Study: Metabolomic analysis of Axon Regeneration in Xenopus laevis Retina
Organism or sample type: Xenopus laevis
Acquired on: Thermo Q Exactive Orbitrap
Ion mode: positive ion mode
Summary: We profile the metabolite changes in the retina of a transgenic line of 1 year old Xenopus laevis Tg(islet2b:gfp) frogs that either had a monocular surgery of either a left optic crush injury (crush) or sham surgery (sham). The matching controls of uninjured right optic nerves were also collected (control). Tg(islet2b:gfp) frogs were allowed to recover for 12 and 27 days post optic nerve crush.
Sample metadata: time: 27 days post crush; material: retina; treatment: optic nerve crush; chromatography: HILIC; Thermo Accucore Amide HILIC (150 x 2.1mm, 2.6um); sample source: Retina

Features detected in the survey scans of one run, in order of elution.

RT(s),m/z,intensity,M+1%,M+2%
226,305.302,2.9e5,9,-
226,414.335,2.4e5,28,-
226,342.335,2.0e5,22,-
226,101.116,1.9e5,-,-
226,126.128,1.8e5,9,-
227,152.056,2.5e5,-,-
228,74.097,6.2e5,-,-
231,100.112,1.9e6,6,-
231,105.042,1.0e6,4,-
231,83.061,9.8e5,5,-
231,102.092,9.8e5,5,-
231,88.112,3.2e5,-,-
231,146.117,2.8e5,-,-
231,95.061,2.2e5,-,-
236,329.315,1.9e6,18,-
236,113.107,1.6e6,6,-
236,146.117,1.5e6,6,11
236,522.354,1.4e6,30,5
236,414.336,1.1e6,29,4
236,300.325,1.0e6,19,-
236,496.338,1.0e6,25,4
236,111.092,8.6e5,6,-
236,282.315,8.4e5,18,20
236,152.056,8.3e5,4,-
236,360.361,7.8e5,29,-
236,494.323,7.7e5,28,4
236,141.138,7.3e5,9,-
236,88.112,6.7e5,-,-
236,103.131,6.6e5,-,-
236,263.088,6.5e5,23,-
236,342.336,5.6e5,22,-
236,279.093,5.5e5,20,-
236,125.107,5.2e5,-,-
236,167.154,4.9e5,-,-
236,353.144,4.9e5,25,-
236,158.154,4.9e5,8,-
236,248.221,4.7e5,11,-
236,97.076,4.2e5,-,-
236,87.100,4.1e5,-,-
236,318.291,4.1e5,15,22
236,95.061,4.1e5,-,-
236,79.990,3.8e5,-,-
236,239.224,3.8e5,12,36
236,526.291,3.7e5,32,-
236,285.289,3.4e5,17,-
236,233.201,3.3e5,15,-
236,368.351,3.3e5,19,-
236,87.092,3.3e5,-,-
236,153.138,3.2e5,-,-
236,277.113,3.2e5,21,-
236,75.100,3.1e5,-,-
236,346.309,2.9e5,33,-
236,126.128,2.9e5,9,-
236,195.149,2.9e5,13,-
236,139.123,2.7e5,9,-
236,81.045,2.7e5,-,-
236,340.320,2.6e5,14,-
236,352.182,2.5e5,23,-
236,143.118,2.5e5,-,-
236,313.320,2.5e5,22,-
236,129.102,2.4e5,-,-
236,542.323,2.3e5,35,-
236,123.079,2.3e5,-,-
236,314.304,2.3e5,-,-
236,155.118,2.2e5,-,-
236,544.338,2.2e5,25,-
236,273.166,2.2e5,-,-
236,368.424,2.2e5,24,-
236,326.377,2.1e5,21,-
236,576.409,2.1e5,31,-
236,305.156,2.1e5,-,-
236,271.274,2.1e5,-,-
236,127.123,2.1e5,-,-
236,760.583,2.1e5,53,-
236,532.383,2.1e5,31,-
236,118.086,2.0e5,-,-
236,171.149,2.0e5,-,-
236,337.240,2.0e5,-,-
236,137.046,2.0e5,-,-
236,132.102,2.0e5,-,-
236,217.104,2.0e5,-,-
236,732.552,1.9e5,42,-
236,620.435,1.9e5,35,-
236,130.159,1.9e5,-,-
236,166.122,1.8e5,-,-
236,228.268,1.8e5,-,-
236,370.367,1.8e5,17,-
236,261.130,1.8e5,-,-
236,144.138,1.8e5,-,-
236,312.289,1.7e5,-,-
236,432.279,1.7e5,15,-
236,388.253,1.7e5,18,-
236,116.107,1.7e5,-,-
236,296.294,1.7e5,19,-
238,102.128,6.1e5,-,-
240,113.107,1.1e6,-,-
240,83.061,6.3e5,-,-
242,301.284,1.5e6,16,2
242,118.123,5.0e5,-,-
242,146.117,4.5e5,-,-
242,414.335,4.5e5,30,-
242,152.056,4.2e5,-,-
242,239.224,2.5e5,-,-
242,282.315,2.3e5,-,-
243,332.330,1.1e6,23,-
243,102.092,1.1e6,-,-
243,304.299,8.4e5,21,-
243,256.299,7.0e5,20,-
243,158.154,6.8e5,11,-
243,329.315,5.8e5,18,-
243,111.092,5.7e5,-,-
243,298.310,5.6e5,18,-
243,360.361,2.7e5,26,-
243,125.107,2.7e5,-,-
243,300.325,2.6e5,22,-
243,279.092,2.5e5,-,-
243,342.336,2.2e5,20,-
243,263.088,1.9e5,-,-
248,152.056,1.4e6,-,-
248,239.224,7.2e5,14,32
248,277.113,3.2e5,20,-
248,132.102,2.9e5,-,-
250,568.338,2.0e6,30,6
250,146.117,1.9e6,7,9
250,105.043,1.9e6,6,-
250,329.315,1.9e6,17,-
250,414.336,1.9e6,33,-
250,203.183,1.5e6,5,-
250,300.325,1.2e6,12,-
250,282.315,1.1e6,14,17
250,342.336,1.1e6,20,-
250,360.361,1.0e6,29,-
250,125.107,1.0e6,9,-
250,522.354,1.0e6,29,-
250,279.093,9.2e5,20,-
250,141.138,9.1e5,12,-
250,352.182,8.1e5,25,-
250,496.339,7.6e5,26,-
250,263.088,7.5e5,17,-
250,97.076,7.2e5,-,-
250,87.092,7.2e5,-,-
250,168.113,7.1e5,6,-
250,129.102,7.0e5,-,-
250,368.351,6.2e5,31,-
250,88.112,6.0e5,-,-
250,318.291,5.8e5,22,34
250,494.323,5.6e5,34,-
250,182.128,5.4e5,-,-
250,285.289,5.2e5,-,-
250,570.281,5.1e5,22,-
250,353.144,5.0e5,32,-
250,248.221,5.0e5,-,-
250,337.145,5.0e5,14,-
250,167.154,4.9e5,9,-
250,340.320,4.7e5,15,-
250,208.118,4.6e5,-,-
250,87.100,4.4e5,-,-
250,380.213,4.4e5,25,-
250,346.309,4.4e5,-,-
250,116.107,4.4e5,-,-
250,139.123,4.3e5,8,-
250,532.383,4.3e5,26,-
250,153.138,4.2e5,7,29
250,141.102,4.1e5,-,-
250,620.435,4.0e5,28,-
250,95.061,4.0e5,-,-
250,137.046,4.0e5,-,-
250,337.240,3.9e5,-,-
250,75.100,3.9e5,-,-
250,233.201,3.7e5,-,-
250,211.193,3.7e5,-,-
250,81.045,3.6e5,-,-
250,79.990,3.5e5,-,-
250,344.227,3.4e5,10,-
250,273.167,3.3e5,-,-
250,526.291,3.3e5,38,-
250,314.304,3.3e5,18,-
250,488.357,3.3e5,13,-
250,183.162,3.2e5,-,-
250,170.128,3.1e5,-,-
250,155.118,3.1e5,-,-
250,576.409,3.1e5,52,-
250,313.320,3.0e5,15,-
250,166.122,3.0e5,-,-
250,197.114,3.0e5,-,-
250,305.156,3.0e5,-,-
250,127.123,3.0e5,-,-
250,326.377,2.9e5,-,-
250,143.118,2.9e5,-,-
250,130.159,2.9e5,-,-
250,196.206,2.8e5,10,-
250,368.424,2.8e5,23,-
250,160.133,2.8e5,-,-
250,195.149,2.8e5,-,-
250,432.279,2.7e5,23,-
250,324.150,2.7e5,31,-
250,388.253,2.7e5,-,-
250,664.461,2.7e5,34,-
250,708.488,2.7e5,28,-
250,115.123,2.5e5,-,-
250,348.209,2.5e5,-,-
250,168.126,2.5e5,-,-
250,316.211,2.4e5,18,-
250,300.201,2.4e5,-,-
250,315.263,2.4e5,-,-
250,317.279,2.4e5,27,-
250,123.079,2.4e5,-,-
250,182.190,2.3e5,-,-
250,269.087,2.3e5,-,-
250,542.323,2.3e5,-,-
250,159.113,2.3e5,-,-
250,155.087,2.2e5,-,-
250,144.138,2.2e5,-,-
250,126.128,2.2e5,-,-
250,271.274,2.2e5,-,-
250,313.198,2.1e5,-,-
250,370.367,2.1e5,-,-
250,217.104,2.1e5,-,-
250,279.083,2.1e5,-,-
250,312.289,2.1e5,-,-
250,152.107,2.1e5,-,-
250,626.392,2.1e5,21,-
250,261.130,2.1e5,-,-
250,144.982,2.1e5,-,-
250,312.362,2.1e5,-,-
250,270.279,2.1e5,-,-
250,182.103,2.0e5,-,-
250,196.144,2.0e5,-,-
250,203.175,2.0e5,-,-
250,205.079,2.0e5,-,-
250,196.157,2.0e5,-,-
250,228.268,2.0e5,-,-
250,318.278,2.0e5,-,-
250,391.192,1.9e5,-,-
250,296.294,1.9e5,-,-
250,349.182,1.9e5,-,-
250,732.552,1.8e5,69,-
250,388.320,1.8e5,-,-
250,760.583,1.8e5,43,-
250,371.091,1.8e5,-,-
250,172.169,1.8e5,-,-
250,171.149,1.8e5,-,-
250,330.314,1.8e5,-,-
250,99.092,1.8e5,-,-
250,114.128,1.7e5,-,-
250,240.180,1.7e5,-,-
253,210.133,3.5e5,-,-
258,298.310,1.8e6,18,-
258,111.092,1.7e6,6,-
258,246.206,1.6e6,15,-
258,86.097,1.3e6,-,-
258,117.114,1.2e6,4,7
258,296.209,1.2e6,10,28
258,329.315,1.1e6,16,-
258,146.117,1.0e6,4,-
258,125.107,9.0e5,10,-
258,414.336,8.9e5,36,-
258,568.338,8.4e5,38,-
258,360.361,7.6e5,23,-
258,300.325,7.2e5,17,-
258,158.154,6.9e5,9,-
258,279.093,6.4e5,18,-
258,196.157,5.6e5,-,-
258,352.181,5.1e5,26,-
258,263.088,5.0e5,19,-
258,282.315,5.0e5,25,20
258,212.152,4.9e5,-,-
258,160.133,4.5e5,-,-
258,620.435,4.4e5,27,-
258,139.123,4.3e5,-,-
258,102.092,4.3e5,11,-
258,353.144,4.2e5,31,-
258,342.336,4.2e5,24,-
258,232.115,4.0e5,-,-
258,522.354,3.9e5,26,-
258,118.086,3.9e5,-,-
258,141.138,3.9e5,-,-
258,168.113,3.9e5,-,-
258,322.240,3.9e5,-,-
258,388.253,3.9e5,20,-
258,318.291,3.8e5,27,39
258,119.126,3.8e5,-,-
258,576.409,3.6e5,39,-
258,196.206,3.6e5,19,-
258,344.227,3.6e5,-,-
258,368.351,3.4e5,-,-
258,248.221,3.4e5,-,-
258,176.139,3.3e5,-,-
258,254.159,3.2e5,-,-
258,100.112,3.2e5,-,-
258,135.091,3.2e5,-,-
258,346.310,3.2e5,20,-
258,170.123,3.2e5,-,-
258,496.338,3.2e5,23,-
258,532.383,3.1e5,27,-
258,129.102,2.9e5,-,-
258,432.279,2.9e5,-,-
258,570.281,2.7e5,-,-
258,664.461,2.7e5,48,-
258,233.201,2.6e5,-,-
258,141.102,2.6e5,-,-
258,277.113,2.6e5,-,-
258,521.334,2.5e5,-,-
258,167.154,2.5e5,-,-
258,340.320,2.4e5,-,-
258,182.190,2.4e5,-,-
258,626.392,2.4e5,20,-
258,127.123,2.4e5,-,-
258,182.128,2.4e5,-,-
258,273.167,2.3e5,-,-
258,218.186,2.3e5,-,-
258,494.323,2.3e5,17,-
258,708.488,2.3e5,27,-
258,368.424,2.2e5,-,-
258,130.159,2.2e5,-,-
258,314.304,2.1e5,-,-
258,130.122,2.0e5,-,-
258,476.305,2.0e5,30,-
258,179.035,2.0e5,-,-
258,285.289,2.0e5,-,-
258,311.245,2.0e5,-,-
258,526.292,1.9e5,-,-
258,195.149,1.8e5,-,-
258,313.321,1.8e5,-,-
258,203.175,1.7e5,-,-
258,198.154,1.7e5,-,-
258,172.169,1.7e5,-,-
258,348.209,1.7e5,-,-
259,83.061,1.2e6,4,-
259,105.043,7.8e5,4,-
259,105.111,3.2e5,-,-
259,88.112,2.4e5,-,-
259,87.100,1.9e5,-,-
259,97.076,1.9e5,-,-
267,210.133,1.8e6,8,1
267,153.090,1.6e6,4,33
267,202.180,1.6e6,11,1
267,113.107,1.5e6,6,-
267,102.128,1.1e6,6,-
267,83.061,8.7e5,5,-
267,118.123,8.1e5,7,-
267,332.330,7.5e5,25,2
267,102.092,7.2e5,6,-
267,304.299,5.6e5,20,4
267,337.145,5.4e5,22,2
267,256.299,4.8e5,19,-
267,298.310,3.9e5,17,-
267,111.092,3.7e5,8,-
267,117.113,3.1e5,4,6
267,88.112,2.4e5,-,-
267,414.335,2.3e5,30,-
267,146.117,2.3e5,-,-
267,168.126,2.2e5,-,-
267,232.115,2.0e5,9,-
267,301.284,2.0e5,16,-
267,100.112,2.0e5,3,-
267,521.334,1.8e5,31,37
267,360.361,1.7e5,25,-
268,154.085,1.9e5,-,-
268,282.315,1.9e5,21,-
275,104.107,1.8e6,5,-
275,284.330,1.6e6,20,2
275,210.133,8.3e5,8,1
275,202.180,5.9e5,11,1
275,113.107,4.8e5,-,-
275,105.042,2.7e5,5,-
275,118.123,2.6e5,6,-
275,102.092,2.1e5,6,-
275,337.145,2.1e5,26,-
275,332.330,2.1e5,26,-
275,83.061,2.0e5,5,-
275,155.087,1.8e5,-,-
281,284.330,8.4e5,20,2
281,210.133,3.8e5,9,1
281,202.180,2.5e5,12,-
281,113.107,1.9e5,-,-
287,74.097,3.5e5,-,-
287,86.097,3.3e5,-,-
291,105.110,7.8e5,2,-
291,284.330,7.7e5,20,2
291,74.097,6.2e5,5,-
291,105.042,4.3e5,4,-
291,210.133,2.5e5,-,-
293,74.097,2.3e5,13,-
296,284.330,1.0e6,19,2
296,210.133,4.0e5,8,-
296,105.110,4.0e5,3,-
296,113.107,2.2e5,7,-
301,104.107,1.3e6,-,-
303,104.107,1.4e6,-,-
305,284.330,3.8e5,19,2
305,86.097,2.4e5,6,-
313,284.330,3.5e5,20,2
316,104.107,6.4e5,-,-
319,105.043,3.2e5,-,-
322,105.042,5.3e5,-,-
325,105.042,6.4e5,4,-
325,104.107,4.8e5,-,-
331,104.107,2.1e5,11,-
360,104.107,1.9e5,-,-
